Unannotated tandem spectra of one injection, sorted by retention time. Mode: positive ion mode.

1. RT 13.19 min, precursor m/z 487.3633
High: 487.359
Mid: 133.101; 149.098
Low: 115.079; 117.017; 134.105; 153.086; 167.119; 171.101; 172.105; 196.014; 201.008; 207.073; 210.113; 224.908; 262.244; 295.925; 318.177; 330.330; 333.989; 367.809; 399.155

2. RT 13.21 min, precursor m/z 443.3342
High: 443.335
Mid: 149.027; 183.095; 189.013; 331.115
Low: 95.083; 109.065; 125.096; 154.016; 162.967; 166.091; 171.002; 173.986; 181.134; 184.001; 239.048; 295.058; 301.149; 312.296; 332.120; 333.129; 441.236

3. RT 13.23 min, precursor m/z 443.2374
High: 443.240
Mid: 441.229
Low: 149.025; 149.092; 171.146; 204.036; 239.171; 241.160; 301.148; 311.287; 315.193; 316.190; 331.115; 331.144; 332.114; 360.027; 368.185; 369.089; 372.210; 375.957; 406.130; 426.294

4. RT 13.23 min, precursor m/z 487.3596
High: 487.360
Low: 109.103; 133.087; 165.092; 187.000; 196.131; 210.145; 233.190; 246.215; 257.035; 307.175; 313.089; 317.895; 327.172; 330.352; 352.658; 405.989; 426.263; 444.260; 450.409; 481.832; 485.256

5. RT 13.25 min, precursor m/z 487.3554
High: 487.361
Low: 95.090; 97.103; 107.087; 115.962; 119.087; 123.126; 126.061; 141.915; 164.996; 165.137; 207.100; 212.053; 281.857; 286.979; 315.187; 323.078; 339.921; 404.303; 418.132; 430.267; 441.114

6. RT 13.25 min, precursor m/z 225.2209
High: 96.938; 97.969; 100.930; 113.965; 114.950; 116.970; 117.981; 118.944; 118.973; 119.976; 126.967; 128.939; 128.959; 137.965
Mid: 95.086; 97.939; 98.958; 115.967; 117.939; 127.976; 131.978; 175.984

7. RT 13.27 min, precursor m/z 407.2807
High: 149.024; 405.259
Mid: 97.968; 127.983; 139.964; 139.989; 141.956; 141.972; 159.976; 168.025; 174.987; 213.033; 233.987; 238.123; 251.075; 293.134; 301.200; 303.127; 331.141; 333.170; 335.163; 351.166

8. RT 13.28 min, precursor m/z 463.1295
High: 207.032; 223.064; 224.063; 225.043; 281.051; 299.061
Mid: 149.044; 167.053; 208.033; 226.045; 266.999; 267.995; 282.051; 283.050; 285.013; 297.080; 300.062; 301.059; 313.080; 341.017; 355.070
Low: 209.023

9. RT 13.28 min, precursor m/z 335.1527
High: 131.004; 140.987; 142.994; 144.995; 148.990; 150.981; 153.001; 154.999; 156.987; 164.998; 167.008; 169.002; 170.997; 174.989; 176.989; 177.025; 179.010; 185.008; 189.004; 191.007; 199.002; 203.017

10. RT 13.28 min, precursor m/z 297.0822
High: 95.087; 97.100; 109.102; 119.085; 121.106; 248.991; 256.262; 257.266; 267.012; 283.035
Mid: 97.061; 107.083; 131.079; 165.021; 170.121; 175.148; 225.043; 225.111; 265.016; 267.991; 281.053; 285.016

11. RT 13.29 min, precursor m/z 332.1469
High: 174.991; 185.009; 189.002; 197.014; 199.000; 223.023; 224.042; 225.044; 227.057; 237.053; 277.083; 279.091; 281.105; 330.335
Mid: 154.998; 170.992; 193.050; 199.024; 211.023; 215.025; 241.073; 330.238

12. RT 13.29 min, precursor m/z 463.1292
High: 207.032; 223.063; 225.044; 281.050; 299.062
Mid: 149.044; 167.054; 224.066; 226.046; 227.039; 266.998; 282.053; 283.045; 285.010; 297.079; 300.062; 301.059; 355.070
Low: 208.033; 209.025; 298.082; 313.077

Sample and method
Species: Penicillium solitum
MS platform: compact
Preparation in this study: Cultures grown on Cheese Curd Agar, extracted with acetonitrile, analysed by LC-MS/MS on a Bruker compact instrument.
Study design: Wild type and laeA regulator mutant Penicillium solitum were grown on cheese curd agar and extracted with acetonitrile. The design compares the secondary metabolite profiles of the mutant with wild type, with an uninoculated agar control.
Run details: genotype: wild type; medium: Cheese Curd Agar; method: LC-MS/MS, Bruker compact; extract: acetonitrile
Project: 20200304 WT laeA P.solitum extracts
